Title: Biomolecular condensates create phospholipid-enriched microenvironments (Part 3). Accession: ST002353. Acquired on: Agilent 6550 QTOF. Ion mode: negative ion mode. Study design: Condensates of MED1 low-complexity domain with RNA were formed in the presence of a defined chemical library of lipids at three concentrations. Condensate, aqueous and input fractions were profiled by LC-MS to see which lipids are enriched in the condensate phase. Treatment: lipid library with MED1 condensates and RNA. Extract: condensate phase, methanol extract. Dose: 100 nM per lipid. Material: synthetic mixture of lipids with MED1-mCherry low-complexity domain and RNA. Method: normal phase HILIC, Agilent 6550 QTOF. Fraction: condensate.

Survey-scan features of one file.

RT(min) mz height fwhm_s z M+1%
0.22 988.928 2.4e3 5 - -
0.25 1094.928 3.2e3 25 - -
0.25 228.940 3.1e3 8 - -
0.30 888.933 2.5e3 6 - -
0.40 1044.932 3.6e3 12 - -
0.40 994.935 3.1e3 8 - -
0.40 1026.928 3.0e3 15 - -
0.48 228.940 3.1e3 7 - -
0.61 400.030 4.1e4 4 - -
0.61 454.001 4.1e4 5 - -
0.61 294.060 3.8e4 4 - -
0.61 416.036 3.7e4 4 - -
0.61 431.087 3.5e4 11 - -
0.61 226.995 2.9e4 12 - -
0.65 373.019 4.1e4 9 - -
0.65 389.048 4.0e4 11 - -
0.65 143.108 3.2e4 15 - -
0.65 100.934 3.1e4 8 - -
0.65 326.993 2.8e4 10 - -
0.66 154.948 3.1e4 13 - -
0.68 448.032 3.2e4 13 - -
0.68 192.991 2.9e4 14 - -
0.70 157.123 3.4e4 15 - -
0.70 199.170 3.2e4 15 - -
0.70 276.992 3.0e4 5 - -
0.70 244.989 2.9e4 13 - -
0.70 142.996 2.7e4 9 - -
0.70 307.078 2.6e4 8 - -
0.71 359.015 3.2e4 5 - -
0.73 223.134 3.8e4 15 - -
0.73 171.139 3.6e4 14 - -
0.73 352.217 3.4e4 13 - -
0.73 277.180 3.4e4 14 - -
0.73 352.044 3.2e4 8 - -
0.73 170.992 3.0e4 12 - -
0.75 135.971 2.8e4 12 - -
0.76 100.004 3.5e4 14 - -
0.76 220.989 3.2e4 14 - -
0.78 171.068 2.6e4 14 - -
0.80 138.985 4.1e4 14 - -
0.81 621.130 2.9e4 7 - -
0.88 397.226 3.4e4 19 - -
0.90 613.301 3.7e4 5 - -
0.90 629.294 3.5e4 5 - -
1.01 318.981 3.3e4 10 - -
1.01 605.354 3.1e4 6 - -
1.03 591.338 4.0e4 13 - -
1.03 368.977 3.6e4 14 - -
1.03 462.963 3.2e4 13 - -
1.06 323.188 3.1e4 6 - -
1.06 609.328 3.1e4 10 - -
1.08 323.170 3.2e4 11 - -
1.13 152.987 3.7e4 15 - -
1.13 283.136 2.4e4 5 - -
1.14 316.000 2.7e4 5 - -
1.16 331.996 3.5e4 7 - -
1.16 298.035 3.4e4 10 - -
1.16 396.146 3.2e4 6 - -
1.16 410.161 3.1e4 6 - -
1.16 146.986 2.2e4 8 - -
1.18 162.914 2.7e4 4 - -
1.18 234.989 2.5e4 5 - -
1.19 194.990 3.9e4 18 - -
1.19 197.049 3.2e4 11 - -
1.19 211.028 2.5e4 7 - -
1.19 244.989 2.2e4 17 - -
1.19 180.990 1.6e4 5 - -
1.19 294.984 1.4e4 14 - -
1.19 181.017 1.4e4 4 - -
1.21 275.168 4.0e4 9 - -
1.21 130.993 3.0e4 15 - -
1.21 213.043 2.5e4 4 - -
1.21 326.992 2.1e4 25 - -
1.21 321.210 2.0e4 6 - -
1.21 341.005 1.7e4 6 - -
1.21 192.991 1.6e4 5 - -
1.21 195.032 1.5e4 5 - -
1.21 359.002 1.5e4 5 - -
1.23 218.987 4.1e4 10 - -
1.23 461.107 4.1e4 7 - -
1.23 246.979 4.0e4 5 - -
1.23 140.986 4.0e4 5 - -
1.23 72.993 3.4e4 11 - -
1.23 199.061 3.2e4 5 - -
1.23 433.073 2.9e4 4 - -
1.23 215.022 2.7e4 6 - -
1.23 199.027 2.7e4 4 - -
1.23 475.121 2.6e4 4 - -
1.23 184.980 2.4e4 4 - -
1.23 164.002 2.2e4 4 - -
1.23 447.091 2.2e4 4 - -
1.23 122.976 2.2e4 6 - -
1.23 448.063 2.1e4 4 - -
1.23 198.973 2.0e4 4 - -
1.23 216.983 1.6e4 4 - -
1.23 448.028 1.5e4 4 - -
1.24 340.045 2.8e4 9 - -
1.24 342.023 2.4e4 7 - -
1.24 415.064 2.2e4 13 - -
1.24 206.012 2.2e4 29 - -
1.24 132.900 1.9e4 27 - -
1.24 273.133 1.9e4 4 - -
1.24 373.011 1.7e4 6 - -
1.24 252.016 1.6e4 5 - -
1.24 356.029 1.5e4 5 - -
1.24 343.006 1.4e4 5 - -
1.24 235.953 1.4e4 4 - -
1.24 230.004 1.3e4 5 - -
1.24 358.053 1.2e4 4 - -
1.26 155.866 4.0e4 13 - -
1.26 376.058 3.0e4 7 - -
1.26 342.003 2.9e4 16 - -
1.26 245.986 2.7e4 16 - -
1.26 340.004 2.4e4 7 - -
1.26 347.006 1.9e4 6 - -
1.26 346.007 1.3e4 4 - -
1.27 765.365 3.3e4 7 - -
1.27 226.990 1.4e4 9 - -
1.29 720.368 2.7e4 5 - -
1.29 680.302 2.1e4 4 - -
1.29 1035.994 1.8e4 10 - -
1.29 115.004 1.5e4 9 - -
1.31 785.344 3.2e4 6 - -
1.31 552.182 2.2e4 4 - -
1.31 955.988 2.0e4 4 - -
1.31 935.308 1.8e4 6 - -
1.31 369.059 1.8e4 25 - -
1.31 742.330 1.7e4 7 - -
1.32 958.056 3.7e4 5 - -
1.32 257.939 3.6e4 9 - -
1.32 562.226 3.4e4 7 - -
1.32 730.292 3.3e4 8 - -
1.32 931.038 3.3e4 8 - -
1.32 702.261 3.2e4 8 - -
1.32 701.251 2.5e4 6 - -
1.32 632.204 2.5e4 7 - -
1.32 597.178 2.3e4 4 - -
1.32 598.186 1.8e4 4 - -
1.32 773.308 1.6e4 4 - -
1.32 745.277 1.6e4 5 - -
1.34 783.994 3.7e4 5 - -
1.34 674.235 3.0e4 8 - -
1.34 933.038 1.6e4 4 - -
1.36 423.326 2.0e4 4 - -
1.36 646.199 1.9e4 7 - -
1.36 276.998 1.7e4 23 - -
1.36 218.965 1.4e4 9 - -
1.38 596.333 3.8e4 6 - -
1.38 369.205 2.6e4 5 - -
1.38 481.222 2.3e4 4 - -
1.38 443.224 2.3e4 4 - -
1.38 459.326 1.6e4 4 - -
1.39 572.261 1.7e4 7 - -
1.41 415.006 2.7e4 10 - -
1.41 530.250 2.5e4 6 - -
1.41 375.303 2.0e4 6 - -
1.41 396.999 1.8e4 7 - -
1.41 419.230 1.8e4 6 - -
1.41 499.101 1.3e4 9 - -
1.42 597.462 2.6e4 5 - -
1.42 391.984 2.1e4 4 - -
1.42 860.534 2.0e4 6 - -
1.44 486.228 3.9e4 12 - -
1.44 686.420 2.8e4 8 - -
1.44 187.098 2.4e4 8 - -
1.44 165.980 2.0e4 8 - -
1.44 196.941 2.0e4 10 - -
1.44 367.285 1.9e4 5 - -
1.44 640.399 1.8e4 6 - -
1.44 197.050 1.1e4 4 - -
1.46 374.244 3.4e4 8 - -
1.46 700.436 2.3e4 7 - -
1.46 362.171 2.2e4 6 - -
1.46 397.332 2.0e4 5 - -
1.46 313.161 1.9e4 6 - -
1.46 387.990 1.6e4 5 - -
1.46 442.212 1.6e4 4 - -
1.46 193.088 1.5e4 7 - -
1.46 605.259 1.4e4 6 - -
1.47 520.025 3.5e4 4 - -
1.47 545.186 3.4e4 7 - -
1.47 551.242 2.9e4 9 - -
1.47 369.300 2.6e4 7 - -
1.47 535.247 2.5e4 9 - -
1.47 157.124 2.1e4 6 - -
1.47 280.152 1.9e4 5 - -
1.47 367.242 1.8e4 6 - -
1.47 279.161 1.7e4 5 - -
1.49 448.174 3.6e4 8 - -
1.49 337.232 3.1e4 4 - -
1.49 330.162 2.5e4 10 - -
1.49 449.177 2.4e4 6 - -
1.49 355.285 2.4e4 7 - -
1.49 386.284 2.3e4 5 - -
1.49 343.135 2.1e4 13 - -
1.49 311.221 2.0e4 5 - -
1.49 488.237 1.9e4 10 - -
1.49 327.140 1.7e4 9 - -
1.49 354.009 1.7e4 7 - -
1.49 429.017 1.4e4 5 - -
1.49 434.266 1.2e4 12 - -
1.51 341.269 3.7e4 13 - -
1.51 313.238 3.4e4 14 - -
1.51 286.875 2.4e4 4 - -
1.51 327.253 2.1e4 13 - -
1.51 241.144 2.0e4 22 - -
1.51 348.230 2.0e4 5 - -
1.51 347.198 1.9e4 5 - -
1.51 361.144 1.7e4 7 - -
1.51 340.005 1.7e4 9 - -
1.51 355.172 1.4e4 6 - -
1.51 343.006 1.3e4 5 - -
1.51 479.015 1.2e4 5 - -
1.51 505.012 1.2e4 7 - -
1.52 466.850 3.5e4 6 - -
1.52 461.898 3.1e4 6 - -
1.52 285.207 2.5e4 10 - -
1.52 468.847 2.5e4 5 - -
1.52 349.214 2.2e4 11 - -
1.52 497.332 2.0e4 5 - -
1.52 327.216 1.9e4 8 - -
1.52 475.054 1.5e4 6 - -
1.52 294.985 1.4e4 8 - -
1.54 402.277 3.6e4 7 - -
1.54 209.155 3.0e4 5 - -
1.54 207.139 2.8e4 21 - -
1.54 254.903 2.7e4 4 - -
1.54 351.225 2.1e4 6 - -
1.54 234.158 2.0e4 20 - -
1.54 273.129 1.7e4 8 - -
1.54 448.893 1.7e4 4 - -
1.54 237.149 1.7e4 7 - -
1.54 180.990 1.4e4 6 - -
1.56 420.288 4.1e4 11 - -
1.56 620.843 3.9e4 5 - -
1.56 406.303 3.7e4 5 - -
1.56 363.159 3.2e4 8 - -
1.56 418.919 2.7e4 5 - -
1.56 223.134 2.2e4 22 - -
1.56 347.006 2.0e4 18 - -
1.56 478.913 1.9e4 4 - -
1.56 130.993 1.8e4 8 - -
1.56 422.288 1.7e4 4 - -
1.56 226.992 1.6e4 8 - -
1.56 192.993 1.5e4 6 - -
1.56 418.273 1.5e4 9 - -
1.57 332.235 2.8e4 5 - -
1.57 308.186 2.7e4 8 - -
1.57 300.018 2.4e4 4 - -
1.57 171.067 2.4e4 5 - -
1.57 200.955 1.9e4 11 - -
1.57 155.072 1.9e4 5 - -
1.57 349.142 1.6e4 12 - -
1.57 359.002 1.5e4 17 - -
1.59 213.077 4.1e4 7 - -
1.59 919.229 3.6e4 11 1 38
1.59 590.868 3.2e4 5 - -
1.59 351.038 2.1e4 19 - -
1.59 132.954 2.0e4 19 - -
1.59 399.949 1.9e4 4 - -
1.59 658.063 1.9e4 12 - -
1.59 621.129 1.7e4 11 - -
1.59 329.232 1.4e4 6 - -
1.59 225.008 1.3e4 9 - -
1.59 307.095 1.3e4 5 - -
1.61 627.137 3.4e4 14 - -
1.61 335.042 2.8e4 11 - -
1.61 386.946 2.6e4 5 - -
1.61 340.000 2.1e4 5 - -
1.61 941.209 1.7e4 6 - -
1.61 329.034 1.7e4 14 - -
1.61 353.139 1.6e4 4 - -
1.61 347.150 1.2e4 5 - -
1.62 328.169 3.2e4 11 - -
1.62 298.033 2.4e4 11 - -
1.62 273.096 2.0e4 6 - -
1.62 248.021 2.0e4 17 - -
1.62 457.220 1.5e4 5 - -
1.62 135.972 1.3e4 16 - -
1.62 236.130 1.2e4 5 - -
1.64 431.220 4.0e4 15 - -
1.64 383.007 3.3e4 6 - -
1.64 346.215 3.2e4 5 - -
1.64 198.992 3.2e4 7 - -
1.64 213.008 3.0e4 5 - -
1.64 267.017 2.1e4 16 - -
1.64 230.984 1.9e4 8 - -
1.64 239.023 1.7e4 6 - -
1.64 162.020 1.5e4 16 - -
1.66 366.994 3.4e4 4 - -
1.66 341.999 3.3e4 21 - -
1.66 252.017 2.5e4 13 - -
1.66 358.054 2.3e4 11 - -
1.66 368.989 2.2e4 5 - -
1.66 316.037 2.2e4 10 - -
1.67 336.948 3.4e4 7 - -
1.67 409.003 3.0e4 5 - -
1.75 233.078 4.0e4 52 - -
1.75 261.072 2.6e4 25 - -
1.77 319.115 3.0e4 31 - -
1.79 300.022 3.2e4 35 - -
1.80 342.004 3.5e4 12 - -
1.84 121.030 3.0e4 8 - -
1.84 252.942 2.9e4 8 - -
1.85 257.925 2.6e4 4 - -
1.94 197.013 2.8e4 7 - -
1.94 179.998 2.6e4 37 - -
1.95 96.960 3.5e4 16 - -
1.95 204.958 3.3e4 7 - -
1.95 358.054 3.2e4 35 - -
1.95 290.012 3.2e4 21 - -
1.95 300.050 2.1e4 11 - -
1.97 132.954 3.6e4 16 - -
1.97 235.006 2.7e4 15 - -
1.97 405.061 2.6e4 27 - -
1.97 253.145 2.5e4 10 - -
1.97 313.238 2.0e4 22 - -
1.99 252.016 4.0e4 28 - -
1.99 182.022 4.0e4 13 - -
1.99 329.154 3.4e4 27 - -
1.99 68.996 2.8e4 27 - -
1.99 391.009 2.5e4 11 - -
1.99 222.951 2.1e4 10 - -
1.99 248.023 2.0e4 22 - -
2.00 245.103 2.8e4 10 - -
2.00 316.043 2.6e4 38 - -
2.04 342.005 3.9e4 28 - -
2.04 328.169 2.7e4 40 - -
2.04 144.992 2.2e4 30 - -
2.04 194.906 2.2e4 6 - -
2.04 218.964 2.1e4 9 - -
2.05 311.912 3.5e4 20 - -
2.05 329.923 3.2e4 20 - -
2.05 346.159 2.5e4 36 - -
2.05 280.151 2.3e4 12 - -
2.07 198.955 4.0e4 26 - -
2.07 331.920 3.6e4 22 - -
2.07 276.932 3.0e4 19 - -
2.07 228.161 3.0e4 26 - -
2.07 325.044 2.4e4 27 - -
2.09 252.942 2.7e4 21 - -
2.12 692.402 3.0e4 35 - -
2.12 693.397 2.7e4 36 - -
2.12 281.037 2.0e4 7 - -
2.14 341.269 1.8e4 7 - -
2.15 346.004 1.7e4 20 - -
2.19 96.922 2.1e4 24 - -
2.20 142.974 3.0e4 21 - -
2.20 809.559 2.5e4 28 - -
2.23 170.992 2.9e4 23 - -
2.25 195.978 1.8e4 13 - -
2.25 321.968 1.6e4 13 - -
2.27 140.977 3.4e4 24 - -
2.27 218.942 2.2e4 27 - -
2.27 89.970 1.6e4 8 - -
2.29 82.962 2.4e4 18 - -
2.29 138.924 1.9e4 11 - -
2.30 369.007 2.4e4 18 - -
2.30 87.973 2.2e4 15 - -
2.33 411.035 1.7e4 11 - -
2.35 70.946 1.6e4 6 - -
2.37 151.026 1.7e4 6 - -
2.37 274.071 1.5e4 6 - -
2.37 539.040 1.5e4 5 - -
2.40 375.979 1.7e4 5 - -
2.40 132.901 1.6e4 6 - -
2.42 311.126 3.6e4 14 - -
2.42 265.050 3.2e4 4 - -
2.42 340.003 3.1e4 64 - -
2.42 833.485 2.8e4 9 - -
2.42 505.133 2.6e4 11 - -
2.42 555.220 2.4e4 9 - -
2.42 261.135 2.2e4 18 - -
2.42 509.288 1.7e4 5 - -
2.42 717.473 1.6e4 4 - -
2.42 355.107 1.5e4 4 - -
2.43 469.136 3.9e4 18 - -
2.43 809.520 3.4e4 9 - -
2.43 212.033 3.3e4 12 - -
2.43 859.500 2.4e4 7 - -
2.43 885.516 2.4e4 7 - -
2.43 787.549 2.0e4 6 - -
2.43 789.533 1.7e4 4 - -
2.43 285.002 1.7e4 4 - -
2.43 731.487 1.6e4 4 - -
2.45 427.030 3.7e4 18 - -
2.45 761.530 3.6e4 14 - -
2.45 214.043 3.1e4 11 - -
2.45 248.128 3.0e4 5 - -
2.45 255.059 2.8e4 6 - -
2.45 213.013 2.8e4 14 - -
2.47 226.040 3.7e4 15 - -
2.47 485.151 2.0e4 7 - -
2.47 234.065 1.9e4 7 - -
2.48 286.970 3.6e4 13 - -
2.48 198.975 2.1e4 8 - -
2.57 120.067 2.7e4 10 - -
2.57 204.051 2.5e4 12 - -
2.58 184.038 3.7e4 11 - -
2.58 207.051 2.8e4 5 - -
